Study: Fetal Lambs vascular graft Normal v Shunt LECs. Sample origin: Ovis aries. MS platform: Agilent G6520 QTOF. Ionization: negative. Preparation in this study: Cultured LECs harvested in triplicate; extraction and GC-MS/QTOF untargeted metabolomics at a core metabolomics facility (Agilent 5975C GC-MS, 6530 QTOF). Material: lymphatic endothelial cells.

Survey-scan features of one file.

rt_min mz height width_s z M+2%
0.35 248.975 1.5e4 17 - -
0.50 248.973 1.5e4 34 - -
0.90 248.971 1.5e4 8 - -
1.01 248.975 1.6e4 11 - -
1.65 248.973 1.8e4 50 - -
1.76 336.327 6.7e3 7 1 -
1.90 175.043 1.9e4 70 1 6
1.95 188.939 1.4e4 12 - -
1.96 263.096 5.9e3 9 - -
2.01 966.001 1.5e5 27 - -
2.01 281.107 1.1e4 7 1 -
2.05 197.021 6.3e3 18 - -
2.06 371.135 1.2e4 12 1 -
2.06 256.095 9.4e3 18 1 -
2.06 192.991 6.7e3 25 - -
2.06 370.130 6.4e3 15 - -
2.08 369.120 3.0e4 12 - -
2.08 302.101 1.8e4 13 - -
2.08 318.097 1.7e4 18 1 -
2.08 367.105 1.4e4 14 - -
2.08 368.121 9.0e3 12 - -
2.10 316.116 3.9e4 18 1 -
2.10 171.006 2.9e4 19 - -
2.10 341.110 1.2e4 17 1 -
2.11 242.080 3.7e4 20 - -
2.11 598.210 6.1e3 15 1 -
2.11 328.117 5.2e3 22 - -
2.11 203.052 5.2e3 22 - -
2.13 243.057 8.4e3 9 - -
2.15 181.071 9.3e4 36 1 2
2.15 161.045 2.0e4 23 - -
2.16 179.056 2.0e5 24 1 -
2.16 239.075 2.2e4 26 - -
2.16 472.181 1.3e4 22 - -
2.18 387.167 1.6e4 11 - -
2.18 436.158 6.8e3 16 - -
2.18 88.040 6.0e3 20 - -
2.18 359.121 5.0e3 23 - -
2.20 201.036 1.6e4 25 - -
2.26 536.504 5.4e3 25 - -
2.33 336.327 9.7e4 22 1 4
2.33 59.014 7.7e3 36 - -
2.33 178.087 6.6e3 26 - -
2.33 112.051 5.3e3 32 - -
2.35 207.009 5.7e3 26 - -
2.38 329.174 1.2e4 37 - -
2.38 421.222 5.1e3 29 1 -
2.43 221.021 9.3e3 25 - -
2.48 130.087 1.5e5 17 1 1
2.51 116.071 2.2e5 17 1 1
2.51 269.145 6.5e3 14 1 -
2.53 310.146 1.2e4 19 - -
2.53 373.173 1.1e4 20 - -
2.53 255.132 6.6e3 13 - -
2.56 240.969 9.0e3 153 1 58
2.61 215.032 1.3e4 7 - -
2.63 119.036 4.6e4 106 1 27
2.65 151.055 7.0e4 6 1 -
2.65 955.971 6.9e4 11 1 33
2.65 982.991 6.5e4 13 1 4
2.65 996.010 1.3e4 36 1 -
2.65 967.999 1.2e4 16 1 -
2.65 1015.983 7.2e3 12 1 12
2.65 137.038 5.3e3 6 - -
2.66 764.536 6.6e3 6 - -
2.66 763.562 5.4e3 6 - -
2.68 748.531 1.3e4 6 1 -
2.68 722.512 8.3e3 7 - -
2.68 235.181 7.8e3 6 - -
2.68 750.541 7.2e3 7 - -
2.68 746.514 5.8e3 6 - -
2.68 761.578 5.7e3 6 - -
2.70 239.076 9.8e3 37 - -
2.75 249.013 5.2e3 11 - -
2.76 318.111 5.5e3 75 - -
2.78 316.116 7.8e3 33 - -
2.80 867.517 1.5e4 7 1 -
2.80 865.501 1.3e4 7 1 -
2.80 869.532 9.4e3 7 1 -
2.81 819.518 2.1e4 7 1 -
2.81 821.532 1.4e4 7 1 -
2.81 843.517 1.4e4 7 1 -
2.81 845.532 9.0e3 8 1 -
2.81 841.502 7.3e3 8 1 -
2.81 201.029 7.2e3 84 - -
2.83 820.520 9.7e3 7 - -
2.83 797.533 7.4e3 9 1 25
2.83 795.516 6.9e3 7 1 -
2.83 817.503 5.2e3 8 1 -
2.88 773.533 8.1e3 12 1 -
2.90 421.226 1.2e5 8 1 8
2.91 321.209 6.3e3 10 - -
2.93 321.211 6.4e3 7 - -
2.95 747.517 9.9e3 9 1 15
2.95 307.194 8.5e3 7 1 -
2.96 293.179 2.6e4 8 1 -
2.96 524.276 7.0e3 13 1 -
2.96 478.291 5.0e3 15 - -
2.98 500.277 1.3e4 14 1 13
3.00 309.171 5.6e3 5 - -
3.01 279.164 1.1e4 8 1 -
3.03 339.199 1.2e4 9 1 10
3.05 265.148 5.8e4 9 1 6
3.06 465.290 1.6e4 9 1 -
3.08 325.184 3.6e4 9 1 -
3.08 283.161 1.2e4 37 - -
3.10 387.185 1.4e4 72 1 -
3.10 369.120 1.3e4 75 - -
3.10 367.105 1.3e4 35 - -
3.10 467.303 9.4e3 10 1 12
3.11 130.087 6.9e5 80 1 1
3.11 311.167 3.3e4 10 - -
3.11 310.149 3.2e4 56 - -
3.11 312.167 1.2e4 16 1 -
3.11 365.341 9.0e3 8 1 -
3.11 472.197 7.9e3 64 - -
3.11 339.326 5.4e3 10 1 -
3.15 269.147 3.1e4 62 1 -
3.15 298.149 9.4e3 44 - -
3.16 297.149 1.6e4 10 - -
3.16 337.311 7.0e3 9 1 -
3.18 311.295 1.7e4 11 1 -
3.20 89.025 1.3e4 75 - -
3.20 223.101 5.5e3 11 - -
3.23 331.263 1.2e4 12 1 -
3.23 309.279 5.8e3 10 1 -
3.26 327.234 2.9e4 11 1 -
3.26 329.248 2.9e4 12 1 -
3.26 209.085 2.3e4 12 1 8
3.28 283.265 6.7e5 12 1 2
3.30 885.550 4.3e4 13 1 22
3.30 305.247 1.4e4 13 1 -
3.30 118.076 6.2e3 72 - -
3.31 303.232 2.4e4 13 1 -
3.31 883.533 8.7e3 14 1 -
3.33 281.248 1.6e5 14 1 -
3.33 249.015 7.8e3 29 - -
3.35 269.246 1.5e4 13 1 -
3.35 221.022 8.4e3 124 - -
3.36 248.972 1.3e4 18 - -
3.36 301.218 4.9e3 15 - -
3.38 279.233 2.7e4 15 1 -
3.38 271.228 1.0e4 14 1 -
3.40 267.232 6.5e3 14 1 -
3.41 255.233 4.2e5 14 1 2
3.45 116.072 9.9e5 69 1 -
3.45 253.217 1.4e4 16 1 -
3.45 557.287 9.2e3 17 1 -
3.46 555.272 1.5e4 17 1 -
3.46 241.217 1.3e4 17 1 -
3.46 509.287 8.1e3 18 1 15
3.46 533.287 6.2e3 18 1 -
3.48 243.196 6.8e3 16 - -
3.48 239.126 6.3e3 18 1 -
3.50 296.134 3.9e4 65 - -
3.50 458.187 9.3e3 68 - -
3.51 255.132 3.2e4 63 1 -
3.51 187.007 3.1e4 11 1 7
3.51 373.174 2.2e4 72 - -
3.53 227.201 2.1e4 18 1 -
3.53 243.063 7.1e3 53 - -
3.58 277.147 1.0e4 19 - -
3.60 249.017 5.0e3 19 - -
3.61 172.991 3.4e4 11 1 6
3.65 175.043 6.6e3 128 - -
3.66 299.257 1.1e4 23 - -
3.70 297.243 1.3e4 38 1 -
3.73 293.176 2.0e4 22 1 -
3.75 199.170 7.3e3 25 - -
3.76 157.037 9.9e3 58 - -
3.76 349.002 7.3e3 9 - -
3.76 265.178 6.5e3 21 1 -
3.78 367.105 1.5e4 39 - -
3.78 168.066 1.2e4 43 - -
3.78 482.292 6.6e3 19 1 -
3.80 433.332 2.4e4 20 1 8
3.80 171.138 9.2e3 29 1 -
3.80 271.227 9.0e3 21 - -
3.83 333.206 8.3e3 15 1 -
3.85 114.056 3.3e4 91 - -
3.88 157.123 2.8e4 21 1 -
3.91 253.123 1.4e4 22 1 -
3.91 328.113 5.1e3 17 - -
3.91 421.175 5.0e3 30 - -
3.93 344.134 1.5e4 19 1 -
3.96 148.044 1.8e4 38 - -
3.96 317.142 5.2e3 26 - -
4.00 164.072 1.8e5 32 1 -
4.01 487.173 4.3e4 13 1 -
4.01 129.056 2.8e4 19 - -
4.01 143.107 8.6e3 21 - -
4.03 207.008 6.5e3 135 - -
4.05 489.188 1.9e4 23 1 10
4.06 204.981 3.3e4 24 1 -
4.06 498.288 1.6e4 20 - -
4.06 147.045 1.5e4 31 - -
4.06 125.024 6.1e3 27 - -
4.06 836.540 5.7e3 11 1 -
4.08 229.135 4.9e4 17 1 3
4.08 187.133 9.3e3 18 - -
4.08 834.526 6.3e3 12 1 -
4.08 465.155 6.3e3 16 1 -
4.10 307.112 5.5e5 17 1 6
4.10 233.093 1.2e4 19 1 -
4.10 446.173 8.6e3 21 1 10
4.11 615.230 6.7e4 11 1 16
4.11 637.212 1.1e4 12 1 17
4.11 564.213 1.0e4 16 1 13
4.11 460.181 7.3e3 18 - -
4.11 649.226 5.7e3 16 - -
4.11 499.290 5.5e3 21 - -
4.13 329.095 6.2e3 52 - -
4.13 810.526 5.3e3 12 1 -
4.15 494.171 6.5e3 18 1 -
4.16 788.540 1.0e4 16 1 14
4.16 370.110 7.5e3 12 - -
4.18 788.545 9.3e3 13 1 15
4.31 235.006 6.1e3 42 - -
4.33 242.176 1.6e4 15 1 -
4.38 202.108 1.2e4 15 - -
4.40 74.025 5.7e3 15 - -
4.43 192.067 8.1e4 16 1 2
4.46 448.305 7.2e3 19 1 -
4.61 255.132 2.9e4 29 - -
4.66 166.018 6.1e3 16 - -
4.68 156.064 6.9e3 37 - -
4.71 303.132 7.2e3 63 - -
4.73 147.054 8.9e3 19 - -
4.75 178.051 5.2e3 19 - -
4.76 203.083 2.4e4 42 - -
4.76 221.010 7.2e3 26 - -
4.86 402.164 6.1e3 10 1 -
4.90 127.050 2.5e4 22 - -
4.90 182.045 1.4e4 15 - -
4.91 145.061 1.9e5 22 1 -
4.91 313.112 3.3e4 9 1 -
4.91 292.059 9.1e3 8 - -
4.91 248.973 6.4e3 15 - -
4.93 167.043 2.1e4 12 - -
4.93 180.065 1.3e4 15 - -
4.93 128.036 7.7e3 23 - -
4.93 335.094 6.4e3 9 - -
4.96 124.007 3.4e4 19 - -
4.96 284.122 1.4e4 8 - -
4.96 118.051 6.1e3 12 - -
4.98 184.059 1.5e4 8 - -
5.00 198.074 2.6e4 11 1 -
5.00 213.049 2.1e4 15 - -
5.00 174.030 8.3e3 13 - -
5.01 249.042 6.8e3 13 - -
5.01 170.043 6.2e3 16 - -
5.01 196.059 5.4e3 15 - -
5.03 200.055 5.4e3 12 - -
5.03 331.039 5.0e3 5 - -
5.05 228.079 8.8e3 12 - -
5.05 377.063 7.0e3 10 - -
5.06 227.065 4.8e4 15 - -
5.06 209.004 8.0e3 12 - -
5.06 345.014 6.3e3 13 - -
5.08 127.001 4.7e4 13 1 -
5.08 358.996 6.4e3 12 - -
5.08 880.022 6.3e3 150 - -
5.08 459.060 6.0e3 13 1 -
5.10 391.072 1.3e4 12 - -
5.10 309.068 1.3e4 13 - -
5.11 373.011 2.6e4 11 1 -
5.11 537.018 1.5e4 10 1 -
5.11 440.999 6.5e3 11 - -
5.13 141.016 2.3e5 12 1 -
5.13 223.020 2.4e4 11 1 -
5.13 455.014 1.9e4 10 1 -
5.13 291.007 1.7e4 11 - -
5.13 633.037 1.1e4 9 1 -
5.13 473.075 9.7e3 11 - -
5.13 701.020 6.7e3 10 1 -
5.13 523.003 5.7e3 11 - -
5.15 387.027 5.3e4 9 1 -
5.15 555.078 6.9e3 11 - -
5.15 594.980 6.4e3 8 - -
5.15 531.036 5.1e3 9 - -
5.15 470.034 5.0e3 10 - -
5.16 59.014 4.7e4 12 - -
5.16 118.969 1.6e4 9 - -
5.16 280.979 1.4e4 8 - -
5.16 526.993 1.2e4 8 - -
5.16 205.018 9.1e3 13 - -
5.16 430.971 9.1e3 8 - -
5.16 403.019 8.8e3 8 - -
5.16 367.028 5.9e3 10 - -
5.16 321.013 5.8e3 9 - -
5.16 172.027 5.4e3 8 - -
5.16 567.026 5.3e3 8 - -
5.16 282.974 5.1e3 9 - -
5.16 676.982 5.0e3 7 - -
5.20 980.018 3.6e5 153 - -
5.21 203.065 2.8e4 13 - -
5.21 127.089 1.3e4 13 - -
5.21 555.111 6.4e3 12 - -
5.21 367.072 6.1e3 13 - -
5.23 363.026 2.6e4 13 1 40
5.23 257.120 2.5e4 13 - -
5.23 114.094 5.3e3 13 - -
5.23 102.994 5.3e3 13 - -
5.25 445.028 1.9e4 12 - -
5.25 119.075 1.8e4 13 - -
5.25 281.023 1.6e4 13 - -
5.25 527.029 1.3e4 12 1 -
5.25 205.062 9.4e3 13 - -
5.26 117.011 5.7e4 13 - -
5.26 119.009 2.0e4 13 - -
5.26 283.020 5.7e3 13 - -
5.28 235.052 5.6e3 13 - -
5.30 983.015 1.3e4 9 - -
5.30 403.064 9.3e3 12 - -
5.30 475.038 8.8e3 12 1 -
5.31 199.019 6.8e3 13 - -
5.33 171.070 9.5e4 13 1 -
5.33 499.081 1.6e4 12 - -
5.33 393.035 1.2e4 13 - -
5.33 253.075 1.1e4 13 - -
5.35 417.080 2.7e4 13 1 -
5.35 335.078 2.1e4 13 - -
5.35 420.981 1.1e4 13 - -
5.35 581.075 8.9e3 12 - -
5.35 340.979 8.9e3 11 - -
5.35 502.979 8.0e3 9 - -
5.35 311.034 6.8e3 13 - -
5.36 981.020 8.0e4 214 - -
5.36 805.998 2.9e4 9 - -
5.36 880.036 6.2e3 13 - -
5.38 365.041 1.1e4 12 - -
5.38 403.016 7.8e3 7 - -
5.38 172.027 6.2e3 16 - -
5.40 338.982 1.2e4 13 - -
5.40 179.098 7.9e3 13 - -
5.40 316.935 6.0e3 13 - -
5.40 215.078 5.7e3 13 - -
5.43 980.018 3.8e5 52 - -
5.43 116.972 5.2e4 37 - -
5.43 420.938 1.0e4 30 - -
5.43 340.934 9.1e3 35 - -
5.43 422.936 7.2e3 29 - -
5.43 283.039 6.7e3 12 - -
5.43 310.988 6.5e3 16 - -
5.43 450.951 5.6e3 22 - -
5.45 338.937 1.2e4 35 - -
5.45 395.051 6.5e3 11 - -
5.46 198.975 5.8e3 29 - -
5.48 201.038 1.4e5 19 1 -
5.48 148.980 2.2e4 29 - -
5.48 179.055 1.0e4 17 - -
5.48 705.991 7.7e3 52 - -
5.48 235.007 5.9e3 50 - -
5.50 146.983 6.5e4 28 - -
5.50 256.933 7.1e3 36 - -
5.51 186.037 6.4e3 8 - -
5.53 257.075 2.3e4 22 - -
5.55 368.947 6.2e3 13 - -
5.58 316.889 9.2e3 53 - -
5.58 880.021 5.8e3 52 - -
5.60 215.033 9.0e3 25 - -
5.61 187.041 1.2e4 19 - -
5.61 269.087 7.4e3 17 - -
5.63 314.892 9.6e3 51 - -
5.63 431.139 7.5e3 20 1 -
5.63 210.038 6.1e3 49 - -
5.66 396.894 6.1e3 46 - -
5.68 240.049 1.3e4 21 1 -
5.71 249.020 5.5e3 35 - -
5.73 221.022 9.3e3 53 - -
5.73 207.009 5.8e3 53 - -
5.78 398.892 5.9e3 48 - -
5.80 124.007 8.5e3 53 - -
5.81 292.845 1.1e4 46 - -
5.81 374.848 5.0e3 47 - -
5.88 290.848 8.9e3 45 - -
5.91 294.842 5.5e3 45 - -
5.95 377.084 1.6e4 29 1 39
6.01 805.985 3.1e4 52 - -
6.01 240.969 6.2e3 53 - -
6.16 92.928 3.7e4 45 - -
6.16 185.994 3.3e4 90 - -
6.16 94.925 2.3e4 47 - -
6.16 187.991 1.2e4 94 - -
6.18 796.420 1.0e4 19 - -
6.20 266.803 2.9e4 28 - -
6.20 272.794 9.5e3 26 - -
6.20 129.039 8.1e3 25 - -
6.20 255.233 5.1e3 53 - -
6.21 966.000 5.9e4 52 1 7
6.21 982.994 1.8e4 59 - -
6.21 152.883 1.3e4 34 - -
6.21 500.635 1.0e4 22 - -
6.23 270.798 2.9e4 26 - -
6.23 794.424 1.3e4 18 1 -
6.23 444.673 1.1e4 21 - -
6.23 326.759 1.0e4 24 - -
6.23 564.585 7.2e3 20 - -
6.23 678.506 5.8e3 19 - -
6.23 506.627 5.2e3 19 - -
